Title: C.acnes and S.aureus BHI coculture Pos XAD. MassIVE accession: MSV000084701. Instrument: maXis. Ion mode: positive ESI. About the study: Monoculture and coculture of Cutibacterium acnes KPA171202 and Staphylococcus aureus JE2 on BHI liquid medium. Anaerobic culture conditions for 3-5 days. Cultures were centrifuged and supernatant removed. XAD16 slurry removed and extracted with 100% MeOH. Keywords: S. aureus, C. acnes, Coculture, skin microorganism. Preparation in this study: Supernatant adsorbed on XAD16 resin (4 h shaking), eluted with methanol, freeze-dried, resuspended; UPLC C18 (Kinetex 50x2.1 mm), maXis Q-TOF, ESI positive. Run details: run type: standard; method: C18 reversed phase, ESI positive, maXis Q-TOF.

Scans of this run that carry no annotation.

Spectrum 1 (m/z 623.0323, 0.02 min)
Ion m/z	Abundance
623.0323	100.00
540.0067	97.45
477.9890	41.50
558.0170	33.07
475.9930	20.58
393.9697	20.51
455.9860	16.74
413.9767	13.68
415.9727	13.15
541.0107	11.21

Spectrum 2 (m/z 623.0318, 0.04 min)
Ion m/z	Abundance
540.0063	100.00
623.0322	95.81
477.9903	37.06
558.0151	32.70
475.9931	20.70
393.9695	19.24
455.9883	18.18
415.9705	14.88
541.0084	13.71
413.9753	11.98

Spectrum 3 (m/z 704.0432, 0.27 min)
Ion m/z	Abundance
644.0118	100.00
645.0098	19.64
602.0353	6.05
431.1823	5.75
633.8420	5.15

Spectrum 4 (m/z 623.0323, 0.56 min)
Ion m/z	Abundance
623.0323	100.00
540.0059	96.60
477.9879	39.54
558.0165	36.58
393.9692	22.39
475.9946	22.18
455.9885	15.74
415.9710	14.88
331.9516	13.45
413.9777	13.05

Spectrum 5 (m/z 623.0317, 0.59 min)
Ion m/z	Abundance
623.0310	100.00
540.0053	96.01
477.9897	36.53
558.0165	26.49
393.9698	22.07
475.9924	21.00
455.9854	18.47
331.9529	12.09
415.9716	12.09
541.0092	11.72

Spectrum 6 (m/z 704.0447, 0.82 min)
Ion m/z	Abundance
644.0140	100.00
602.0248	20.42
645.0216	18.30
582.0179	10.88
488.7871	9.31
603.0160	8.67
630.9979	7.89
688.0127	7.02
111.9669	6.47
234.9630	5.36

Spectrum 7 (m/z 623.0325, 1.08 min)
Ion m/z	Abundance
540.0056	100.00
623.0339	99.37
477.9888	39.97
558.0172	34.06
475.9946	21.58
393.9701	20.10
455.9884	19.59
415.9711	15.65
541.0079	14.33
413.9769	14.04

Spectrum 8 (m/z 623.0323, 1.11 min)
Ion m/z	Abundance
540.0057	100.00
623.0322	98.29
477.9896	39.49
558.0163	36.88
475.9937	24.89
393.9712	20.03
455.9865	19.40
415.9724	16.76
331.9521	14.22
541.0080	13.67

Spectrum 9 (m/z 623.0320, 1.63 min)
Ion m/z	Abundance
623.0308	100.00
540.0052	97.32
477.9886	39.73
558.0153	33.83
475.9932	20.93
455.9873	19.91
393.9698	16.33
413.9755	15.40
415.9709	14.38
331.9548	12.63

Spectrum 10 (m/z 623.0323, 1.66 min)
Ion m/z	Abundance
540.0060	100.00
623.0325	88.08
558.0183	32.39
477.9891	32.02
475.9932	21.96
393.9710	19.89
455.9887	18.78
413.9757	15.51
415.9712	12.48
331.9532	11.78

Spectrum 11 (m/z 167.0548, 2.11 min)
Ion m/z	Abundance
151.0214	100.00
153.0194	50.73
120.0814	47.17
133.0146	35.82
117.9673	30.49
124.0853	27.29
116.9663	24.11
167.0558	24.11

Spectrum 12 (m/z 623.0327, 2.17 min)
Ion m/z	Abundance
623.0331	100.00
540.0070	94.22
477.9876	35.19
558.0183	30.30
393.9712	18.94
455.9856	18.86
475.9926	18.15
413.9761	13.48
541.0066	11.13
415.9717	10.19

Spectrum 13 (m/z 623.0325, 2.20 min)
Ion m/z	Abundance
623.0322	100.00
540.0063	93.79
477.9903	36.71
558.0156	32.93
475.9935	24.32
393.9711	22.43
455.9871	18.97
415.9730	12.61
541.0089	11.45
413.9740	10.75

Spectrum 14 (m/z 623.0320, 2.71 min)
Ion m/z	Abundance
623.0325	100.00
540.0061	88.65
477.9867	33.88
558.0184	32.48
475.9918	22.69
455.9856	19.69
393.9694	19.37
415.9713	14.59
413.9761	12.18
541.0092	11.04

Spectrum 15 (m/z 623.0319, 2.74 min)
Ion m/z	Abundance
540.0070	100.00
623.0330	96.24
477.9894	40.10
558.0151	32.78
455.9873	20.76
475.9941	18.15
393.9698	18.12
413.9762	12.84
415.9729	12.53
331.9515	10.67

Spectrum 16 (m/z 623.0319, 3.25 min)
Ion m/z	Abundance
540.0071	100.00
623.0319	89.73
477.9885	35.53
558.0173	29.88
393.9689	24.78
475.9940	20.57
455.9879	15.76
415.9708	15.31
413.9757	12.45
331.9508	10.62

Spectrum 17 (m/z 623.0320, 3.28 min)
Ion m/z	Abundance
623.0321	100.00
540.0060	93.11
477.9898	35.31
558.0162	28.18
475.9940	21.84
393.9708	21.10
455.9887	18.27
541.0058	11.84
415.9719	11.76
413.9736	11.07

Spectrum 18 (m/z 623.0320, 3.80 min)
Ion m/z	Abundance
623.0318	100.00
540.0066	99.74
477.9889	34.77
558.0162	31.09
455.9858	19.79
393.9703	19.41
475.9935	18.93
415.9713	17.55
541.0071	14.02
413.9741	13.46

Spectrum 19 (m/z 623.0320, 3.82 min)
Ion m/z	Abundance
540.0052	100.00
623.0327	89.48
477.9884	38.05
558.0145	30.78
475.9937	24.58
393.9706	19.74
455.9901	15.35
415.9733	11.93
413.9761	10.87
541.0096	10.64

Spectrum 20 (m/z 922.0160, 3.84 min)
Ion m/z	Abundance
922.0140	100.00
567.0947	4.75
225.1100	4.32
707.1128	4.15
275.0587	3.99
439.1621	3.83
690.1688	3.61
737.9158	3.61

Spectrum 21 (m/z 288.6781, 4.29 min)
Ion m/z	Abundance
223.1542	100.00
251.1485	92.14
110.0710	88.48
178.1337	46.68
116.0711	32.08
206.1306	13.70
224.1550	13.27
252.1594	9.74
111.0715	8.87
183.1475	7.67

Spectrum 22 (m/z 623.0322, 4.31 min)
Ion m/z	Abundance
540.0051	100.00
623.0318	90.39
477.9892	38.88
558.0143	37.30
475.9926	28.89
393.9706	20.35
455.9863	19.63
413.9759	16.39
415.9712	15.08
541.0080	14.11

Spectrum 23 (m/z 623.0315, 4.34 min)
Ion m/z	Abundance
540.0053	100.00
623.0308	94.25
477.9889	40.70
558.0161	37.71
393.9717	23.89
475.9937	23.58
455.9869	18.80
413.9763	16.25
541.0071	13.49
331.9512	13.24

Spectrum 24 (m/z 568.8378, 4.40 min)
Ion m/z	Abundance
230.1131	100.00
226.1165	19.19
213.0842	15.37
468.2461	14.64
231.1124	11.16
339.1970	8.25
329.1808	4.56
567.3201	4.35
356.2172	3.47
227.1175	3.44

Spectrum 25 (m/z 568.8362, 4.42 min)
Ion m/z	Abundance
230.1123	100.00
226.1191	20.19
339.2021	17.33
468.2445	16.70
213.0868	11.75
232.1174	6.76
243.1372	6.76
468.1884	5.81
133.0598	5.35
231.1095	4.95

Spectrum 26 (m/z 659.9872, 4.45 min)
Ion m/z	Abundance
245.1138	100.00
489.2352	30.25
217.1294	16.21
246.1231	11.79
129.0990	9.27
268.1644	9.05
490.2437	7.65
147.0813	7.09
335.0031	6.18
116.0697	5.83

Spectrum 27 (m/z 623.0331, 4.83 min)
Ion m/z	Abundance
623.0328	100.00
540.0055	87.90
477.9876	35.50
558.0182	29.82
393.9679	21.94
455.9876	18.77
475.9941	16.58
415.9702	14.04
541.0109	13.17
413.9774	12.36

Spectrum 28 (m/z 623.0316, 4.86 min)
Ion m/z	Abundance
623.0314	100.00
540.0054	98.10
477.9899	37.43
558.0148	34.13
393.9697	23.73
475.9929	21.06
455.9864	20.80
413.9755	15.88
541.0085	13.47
331.9525	13.04

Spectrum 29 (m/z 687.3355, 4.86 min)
Ion m/z	Abundance
229.1548	100.00
167.0793	14.29
440.2476	13.02
217.0853	10.64
212.1027	10.49
441.2527	9.75
343.1915	9.47
230.1609	9.22
534.2158	7.24
288.1125	6.31

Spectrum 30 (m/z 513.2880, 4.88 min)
Ion m/z	Abundance
245.1137	100.00
171.1482	25.27
342.1833	24.07
455.2688	19.02
217.1340	14.39
472.2882	11.20
195.1165	7.68
199.1454	6.84
181.0979	6.76
358.2080	6.42

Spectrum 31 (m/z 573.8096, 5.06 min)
Ion m/z	Abundance
301.0716	100.00
302.0747	21.95
293.0111	16.02
171.1485	8.48
303.0698	6.63
271.0349	6.08
199.1411	3.94
307.1529	3.71
156.0079	3.58
294.0149	3.31

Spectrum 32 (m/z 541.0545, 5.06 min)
Ion m/z	Abundance
156.0105	100.00
271.0307	60.84
108.0438	10.14
272.0334	7.75
157.0133	7.02
273.0274	4.67
158.0074	3.31
116.0268	2.55
177.9742	1.18

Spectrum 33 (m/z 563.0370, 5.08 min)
Ion m/z	Abundance
293.0137	100.00
363.0085	24.41
156.0112	12.84
279.0903	9.56
294.0174	9.30
345.0013	7.21
364.0143	6.17
204.0403	6.16
295.0081	5.95
271.0329	5.38

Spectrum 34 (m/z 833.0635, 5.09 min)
Ion m/z	Abundance
293.0125	100.00
279.0905	11.59
294.0146	11.29
271.0307	10.93
597.0120	8.82
295.0092	7.75
579.0003	4.89
311.0242	4.75
156.0100	4.43
363.0078	2.30

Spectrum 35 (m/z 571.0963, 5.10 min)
Ion m/z	Abundance
301.0712	100.00
293.0124	16.46
302.0739	12.47
279.0885	7.17
303.0708	4.62
363.0089	3.59
226.0241	3.57
204.0421	3.35
156.0117	1.61
294.0203	1.53

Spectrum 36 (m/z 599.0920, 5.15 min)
Ion m/z	Abundance
301.0706	100.00
323.0505	16.41
302.0779	16.13
321.1661	7.52
279.0906	6.84
387.0662	5.74
335.1387	5.54
538.7667	5.47
324.0612	5.13
216.0711	5.06

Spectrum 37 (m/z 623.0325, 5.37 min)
Ion m/z	Abundance
540.0057	100.00
623.0309	89.41
477.9887	38.11
558.0167	31.92
475.9932	22.01
393.9686	18.66
455.9860	16.32
413.9735	14.60
415.9704	13.79
331.9521	12.72

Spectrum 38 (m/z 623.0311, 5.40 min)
Ion m/z	Abundance
540.0066	100.00
623.0314	89.24
477.9898	40.05
558.0160	37.09
475.9947	28.86
393.9700	28.78
455.9861	21.10
413.9747	19.80
415.9712	13.85
331.9519	13.61

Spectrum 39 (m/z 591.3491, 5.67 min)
Ion m/z	Abundance
278.1890	100.00
233.1316	23.38
279.1923	21.50
234.1357	4.28
191.0850	2.84
117.0698	2.71
105.0691	2.11
280.1972	1.54
205.0998	1.08

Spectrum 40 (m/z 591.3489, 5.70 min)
Ion m/z	Abundance
278.1895	100.00
233.1313	19.43
279.1920	18.31
234.1345	4.05
117.0691	3.56
105.0704	2.82
191.0858	2.47
280.1964	1.56
155.0838	1.49
179.0858	1.15

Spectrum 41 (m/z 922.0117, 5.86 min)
Ion m/z	Abundance
922.0071	100.00
274.0884	17.37
204.0864	16.25
126.0535	8.45
244.1224	8.45
215.0556	6.93
229.1514	6.48
275.0983	6.41
174.0419	6.21
214.0762	5.94

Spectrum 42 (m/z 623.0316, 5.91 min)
Ion m/z	Abundance
540.0055	100.00
623.0322	87.30
477.9889	35.17
558.0145	32.87
455.9879	21.67
393.9705	21.33
475.9918	21.33
415.9704	16.97
413.9742	15.44
331.9520	12.93

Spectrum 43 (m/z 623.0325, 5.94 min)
Ion m/z	Abundance
540.0058	100.00
623.0323	92.10
477.9879	37.65
558.0175	37.04
393.9702	27.52
475.9940	25.95
413.9765	18.57
455.9856	16.86
415.9735	13.91
541.0089	12.54

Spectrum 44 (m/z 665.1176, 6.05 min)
Ion m/z	Abundance
355.0435	100.00
333.0589	25.54
356.0476	19.51
385.0470	9.53
334.0683	7.81
229.1482	7.03
244.1278	4.74
357.0418	4.74
223.1473	4.68
484.9860	4.68

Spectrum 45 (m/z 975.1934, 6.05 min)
Ion m/z	Abundance
355.0433	100.00
356.0477	15.92
333.0637	11.78
357.0415	4.01
334.0658	2.36
311.0768	1.66
335.0615	1.45
186.1270	1.44
274.0918	1.31
373.0526	1.22

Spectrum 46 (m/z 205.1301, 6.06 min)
Ion m/z	Abundance
203.0624	100.00
188.0374	21.52
159.0890	9.75
163.0329	9.27
124.0871	8.94
128.0690	6.61
177.0648	5.96
108.0427	5.72
165.1057	5.56
172.0940	5.40

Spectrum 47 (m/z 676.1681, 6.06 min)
Ion m/z	Abundance
333.0625	100.00
366.0943	68.65
334.0673	25.02
367.0968	13.82
335.0561	6.46
385.0522	5.33
368.0995	3.42
350.0732	3.22
230.1544	2.92
153.1058	2.71

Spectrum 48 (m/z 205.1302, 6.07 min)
Ion m/z	Abundance
203.0639	100.00
188.0386	23.72
163.0264	13.13
131.0600	11.74
169.0750	8.84
170.0782	7.77
149.0477	7.19
147.0791	6.70
116.0478	6.45
191.0793	6.12

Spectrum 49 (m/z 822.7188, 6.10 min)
Ion m/z	Abundance
274.0913	100.00
383.2305	31.81
229.1561	26.90
292.0967	26.12
204.0862	17.53
384.2310	15.69
627.3370	15.69
186.0746	14.92
275.0912	13.38
167.0345	11.45

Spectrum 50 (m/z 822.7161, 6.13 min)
Ion m/z	Abundance
274.0915	100.00
383.2307	30.40
292.1037	29.54
204.0836	28.05
256.0812	20.13
167.0319	15.84
790.4241	13.18
229.1483	12.85
384.2337	12.01
230.1590	11.95

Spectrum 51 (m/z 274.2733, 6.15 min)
Ion m/z	Abundance
274.2727	100.00
256.2609	18.10
106.0872	13.20
184.0721	9.78
257.2646	5.40
102.0899	3.77
202.0850	3.41
99.9829	3.39
159.0892	2.70
230.2555	2.63

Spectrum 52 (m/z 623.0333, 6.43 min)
Ion m/z	Abundance
540.0074	100.00
623.0316	81.52
477.9876	40.21
558.0156	32.95
393.9703	23.09
455.9880	21.33
475.9927	20.03
413.9758	15.86
415.9713	12.94
331.9518	12.11

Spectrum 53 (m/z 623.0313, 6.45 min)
Ion m/z	Abundance
540.0061	100.00
623.0327	97.99
477.9905	46.16
558.0165	38.79
475.9934	24.48
393.9709	24.00
455.9873	18.76
413.9781	15.74
415.9721	12.54
351.9600	11.61

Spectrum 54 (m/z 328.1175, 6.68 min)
Ion m/z	Abundance
300.0843	100.00
282.0773	47.00
301.0920	17.43
284.0920	13.59
298.0740	12.67
302.1011	7.92
198.0967	7.78
133.0884	3.84
129.0632	3.70
263.9065	3.70

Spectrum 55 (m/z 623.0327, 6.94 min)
Ion m/z	Abundance
540.0055	100.00
623.0327	97.29
477.9897	36.44
558.0174	31.99
475.9926	24.54
455.9865	23.14
393.9702	22.99
415.9730	14.83
331.9510	14.32
413.9741	12.69

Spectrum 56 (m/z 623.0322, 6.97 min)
Ion m/z	Abundance
540.0067	100.00
623.0320	87.11
477.9889	41.28
558.0156	34.18
393.9709	26.51
475.9939	25.33
455.9870	19.06
415.9721	17.40
413.9753	16.47
331.9539	12.43

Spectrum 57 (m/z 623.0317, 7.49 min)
Ion m/z	Abundance
540.0066	100.00
623.0325	80.44
477.9893	38.94
558.0176	32.84
393.9695	24.15
475.9891	23.31
455.9868	22.08
413.9786	14.15
541.0091	13.53
415.9714	12.09

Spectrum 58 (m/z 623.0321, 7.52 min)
Ion m/z	Abundance
623.0306	100.00
540.0064	96.36
477.9873	46.92
558.0191	34.28
475.9924	27.43
393.9684	25.41
455.9856	19.50
331.9511	15.03
413.9758	14.51
541.0071	13.81

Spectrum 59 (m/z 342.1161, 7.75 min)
Ion m/z	Abundance
268.0954	100.00
286.1083	48.19
340.1355	18.10
269.1005	16.89
313.1302	13.83
287.1126	11.30
331.0577	9.91
334.0543	8.69
320.0464	6.85
336.0623	6.71

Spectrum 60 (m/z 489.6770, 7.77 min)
Ion m/z	Abundance
342.1161	100.00
333.1129	36.04
328.1013	27.20
268.0955	19.10
286.1041	12.18
388.1097	11.13
314.0852	9.66
343.1210	9.05
489.6732	9.00
319.0961	8.52

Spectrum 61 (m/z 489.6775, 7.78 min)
Ion m/z	Abundance
342.1159	100.00
333.1093	39.84
328.0997	33.81
268.0942	26.07
286.1110	13.43
388.1053	12.32
489.6707	10.87
343.1192	10.77
314.0823	9.74
319.0942	9.16

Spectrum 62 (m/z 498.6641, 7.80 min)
Ion m/z	Abundance
268.0961	100.00
286.1065	44.85
342.0962	35.01
388.0659	23.03
343.0951	17.58
269.1010	12.55
360.0370	12.27
341.0988	8.38
390.0707	8.25
385.0695	8.05

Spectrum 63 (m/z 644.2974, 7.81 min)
Ion m/z	Abundance
336.1191	100.00
268.0958	99.80
286.1061	31.15
314.1375	20.63
269.0982	16.94
342.1163	10.89
287.1087	5.07
315.1408	3.53
333.1112	3.28
489.6766	2.68

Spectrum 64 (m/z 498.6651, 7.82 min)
Ion m/z	Abundance
268.0968	100.00
286.1071	70.07
342.1012	35.91
388.0653	24.85
360.0331	21.00
287.1099	18.99
390.0818	14.33
269.1015	13.59
334.0565	12.74
385.0753	11.52

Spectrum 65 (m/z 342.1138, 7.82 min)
Ion m/z	Abundance
268.0945	100.00
286.1052	48.63
313.1304	14.66
269.0978	13.29
340.1310	12.15
336.0544	8.59
334.0547	6.51
212.1123	5.52
331.0677	5.03
285.1474	4.87

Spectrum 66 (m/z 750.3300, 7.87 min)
Ion m/z	Abundance
336.1176	100.00
337.1250	19.95
437.1978	17.99
438.1959	9.53
338.1189	6.57
424.2267	5.03
559.6825	4.61
295.1541	4.44
184.1051	4.38
213.0890	4.32

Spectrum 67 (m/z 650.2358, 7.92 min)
Ion m/z	Abundance
336.1192	100.00
337.1057	57.28
338.1090	12.06
334.1034	1.57

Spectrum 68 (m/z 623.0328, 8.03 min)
Ion m/z	Abundance
540.0058	100.00
623.0327	99.92
477.9875	42.96
558.0160	40.35
475.9920	26.41
393.9697	23.92
541.0117	17.94
455.9829	17.45
415.9691	17.34
413.9748	16.65

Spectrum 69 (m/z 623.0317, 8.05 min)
Ion m/z	Abundance
540.0070	100.00
623.0314	90.47
558.0143	33.96
477.9872	33.88
475.9928	22.52
455.9889	20.22
393.9699	19.00
413.9760	17.32
415.9733	13.10
289.9436	9.61

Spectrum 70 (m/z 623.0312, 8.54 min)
Ion m/z	Abundance
540.0051	100.00
623.0336	81.22
477.9889	40.38
558.0156	29.56
455.9857	20.21
393.9706	19.63
475.9905	19.53
541.0083	14.44
415.9736	13.39
413.9765	11.38

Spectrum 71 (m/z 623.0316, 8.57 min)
Ion m/z	Abundance
540.0065	100.00
623.0317	96.84
477.9860	33.27
558.0168	30.88
475.9921	29.23
393.9705	23.05
455.9842	18.74
415.9711	15.26
331.9511	13.99
541.0094	13.94

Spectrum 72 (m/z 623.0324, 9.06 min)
Ion m/z	Abundance
540.0062	100.00
623.0310	95.37
477.9896	48.01
558.0172	40.37
393.9691	27.11
475.9941	23.29
455.9885	22.26
413.9759	19.02
415.9737	15.35
351.9590	14.98

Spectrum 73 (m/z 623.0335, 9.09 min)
Ion m/z	Abundance
540.0049	100.00
623.0325	92.75
477.9894	55.03
558.0170	36.87
475.9918	30.52
413.9743	23.50
393.9704	22.77
455.9868	20.58
415.9714	17.69
541.0090	17.67

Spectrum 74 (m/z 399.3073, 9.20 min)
Ion m/z	Abundance
399.3037	100.00
291.1688	15.47
336.2267	9.78
337.2363	6.76
111.0826	5.62
188.0475	5.36
267.1863	5.05
197.1181	4.48
115.0729	4.35
241.1186	4.35

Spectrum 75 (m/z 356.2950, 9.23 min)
Ion m/z	Abundance
133.0678	100.00
119.0526	87.65
151.0767	50.72
129.0734	48.13
149.0610	47.73
147.0848	44.02
312.1830	33.57
97.0470	33.19
181.1358	32.07
121.0705	30.96

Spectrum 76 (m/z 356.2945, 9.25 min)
Ion m/z	Abundance
119.0524	100.00
133.0671	68.80
147.0788	61.27
149.0674	54.63
109.0997	44.24
115.0585	32.95
97.0980	30.34
157.1050	26.87
233.9847	21.97
97.0450	20.81

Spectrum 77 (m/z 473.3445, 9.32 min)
Ion m/z	Abundance
473.3419	100.00
307.1055	16.54
251.0431	13.16
308.1081	9.04
363.1711	6.31
471.3246	5.25
371.1781	5.12
116.0708	5.05
213.1356	4.85
435.2867	4.65

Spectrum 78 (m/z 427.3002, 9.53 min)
Ion m/z	Abundance
427.3033	100.00
425.2860	50.88
189.0176	27.20
171.0108	12.35
301.1418	11.74
126.0549	7.06
95.0509	4.90
425.2126	4.90
273.0370	4.62
368.2552	4.50

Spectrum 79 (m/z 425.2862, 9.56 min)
Ion m/z	Abundance
425.2841	100.00
315.1203	4.33
264.0799	3.60
324.3261	3.56
354.9720	2.87
167.0224	2.76
215.1086	2.76
301.1388	2.57

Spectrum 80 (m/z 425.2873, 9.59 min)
Ion m/z	Abundance
425.2853	100.00
324.3230	9.74
315.1224	8.80
155.0736	5.33
423.2755	5.15
140.0709	5.08
107.0846	4.77
379.1511	4.77
379.2109	4.65
325.3297	4.40

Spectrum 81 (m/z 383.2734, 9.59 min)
Ion m/z	Abundance
383.2752	100.00
336.2269	51.03
381.2834	50.39
291.1698	29.00
234.1096	14.47
279.1698	9.88
166.0855	7.56
292.1740	7.30
180.0983	6.78
226.1658	6.59

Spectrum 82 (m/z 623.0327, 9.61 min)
Ion m/z	Abundance
540.0059	100.00
623.0334	91.06
477.9868	34.69
558.0171	29.80
475.9930	23.24
455.9867	23.21
393.9702	20.70
415.9703	16.46
413.9727	15.49
331.9525	11.69

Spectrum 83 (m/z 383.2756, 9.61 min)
Ion m/z	Abundance
383.2768	100.00
381.2853	37.28
291.1706	31.13
336.2288	21.96
236.1254	11.41
126.0885	6.68
225.1571	5.73
234.1127	5.18
381.1415	5.04
166.0849	4.77

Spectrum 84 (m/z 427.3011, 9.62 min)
Ion m/z	Abundance
427.3001	100.00
425.2914	18.81
324.3266	11.29
155.0187	8.39
171.0160	7.34
123.0552	5.49
315.1215	5.37
176.0659	5.30
425.1958	5.18
189.0096	4.69

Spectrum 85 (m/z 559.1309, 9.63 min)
Ion m/z	Abundance
559.1329	100.00
225.0591	14.37
357.0649	9.17
252.0322	8.75
299.0567	8.28
227.0406	8.00
225.0410	7.87
223.0631	7.46
224.0658	6.77
302.0740	6.77

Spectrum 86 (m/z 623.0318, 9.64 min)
Ion m/z	Abundance
540.0059	100.00
623.0327	92.07
477.9890	50.79
558.0170	26.86
393.9691	25.44
475.9957	21.64
455.9888	17.98
413.9769	15.79
331.9529	13.97
415.9737	10.60

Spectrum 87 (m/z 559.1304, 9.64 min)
Ion m/z	Abundance
559.1335	100.00
299.0643	16.32
301.0588	10.79
227.0434	9.63
224.0632	8.61
268.9919	8.61
225.0459	8.20
223.0585	7.72
226.0403	5.40
358.0692	5.33

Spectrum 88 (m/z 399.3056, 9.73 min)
Ion m/z	Abundance
399.3111	100.00
397.2885	16.16
291.1696	11.46
336.2307	11.19
337.2324	9.34
343.2230	6.82
323.2005	6.69
330.1364	6.69
361.2215	5.89
201.0736	5.83

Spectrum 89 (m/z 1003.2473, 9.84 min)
Ion m/z	Abundance
1003.2431	100.00
355.0697	90.48
299.0605	48.12
357.0647	45.95
359.0269	43.65
371.0988	39.87
356.0708	33.72
372.1014	26.83
373.0959	25.17
223.0621	23.93

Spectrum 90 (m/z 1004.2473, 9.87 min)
Ion m/z	Abundance
1004.2467	100.00
355.0683	28.81
357.0685	25.85
356.0712	25.71
299.0602	22.09
359.0233	15.81
371.1006	13.09
429.0841	12.23
373.0939	12.17
431.0896	11.82

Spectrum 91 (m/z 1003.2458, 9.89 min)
Ion m/z	Abundance
1003.2432	100.00
355.0678	78.76
356.0703	37.40
299.0602	36.79
357.0660	34.03
371.1003	27.44
359.0283	26.05
429.0873	21.72
373.0957	21.64
361.0258	21.53

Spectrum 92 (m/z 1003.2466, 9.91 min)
Ion m/z	Abundance
1003.2482	100.00
355.0691	75.39
299.0607	45.48
356.0703	44.48
371.1007	40.04
359.0278	38.43
357.0671	35.77
360.0278	27.44
372.1000	26.37
300.0617	21.29

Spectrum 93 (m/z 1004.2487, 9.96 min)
Ion m/z	Abundance
1004.2459	100.00
355.0680	37.43
356.0702	35.89
357.0675	32.69
299.0607	26.00
359.0271	19.96
431.0836	18.97
372.0997	15.98
429.0888	15.12
371.0992	14.49

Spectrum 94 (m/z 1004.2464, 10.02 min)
Ion m/z	Abundance
1004.2474	100.00
355.0699	41.45
357.0666	29.93
356.0713	27.78
359.0274	25.35
361.0307	20.00
299.0622	19.88
373.0927	15.84
360.0236	15.56
371.1016	15.13

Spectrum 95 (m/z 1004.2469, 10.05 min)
Ion m/z	Abundance
1004.2481	100.00
355.0706	54.79
357.0666	45.61
356.0705	35.74
359.0278	31.84
299.0624	26.20
373.0977	20.80
371.1011	19.54
300.0602	16.83
358.0658	16.75

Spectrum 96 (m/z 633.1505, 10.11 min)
Ion m/z	Abundance
633.1505	100.00
357.0695	19.63
299.0657	17.97
225.0393	15.26
285.0060	13.60
356.0714	12.12
300.0557	11.44
223.0629	9.17
226.0499	8.68
375.0803	8.12

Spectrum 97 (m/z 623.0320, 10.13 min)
Ion m/z	Abundance
623.0312	100.00
540.0052	98.20
558.0186	40.54
477.9880	37.10
475.9899	25.35
413.9760	24.73
455.9864	24.55
393.9698	21.79
415.9729	15.88
331.9541	10.40

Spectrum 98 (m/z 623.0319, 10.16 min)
Ion m/z	Abundance
623.0331	100.00
540.0057	88.00
558.0148	27.83
477.9890	25.69
393.9713	18.59
455.9887	17.59
475.9908	14.76
413.9756	14.70
541.0088	9.89
415.9699	9.74

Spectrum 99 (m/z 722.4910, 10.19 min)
Ion m/z	Abundance
685.4334	100.00
495.2639	85.25
551.3253	72.61
607.3900	65.19
552.3290	27.29
496.2673	22.27
663.4542	17.22
608.3925	16.69
439.2066	15.33
686.4351	12.19

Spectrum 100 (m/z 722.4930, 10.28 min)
Ion m/z	Abundance
685.4377	100.00
551.3220	60.55
495.2702	54.25
607.3892	35.60
496.2650	29.83
663.4515	22.91
552.3310	21.50
608.3984	17.50
664.4583	8.26
686.4321	6.55
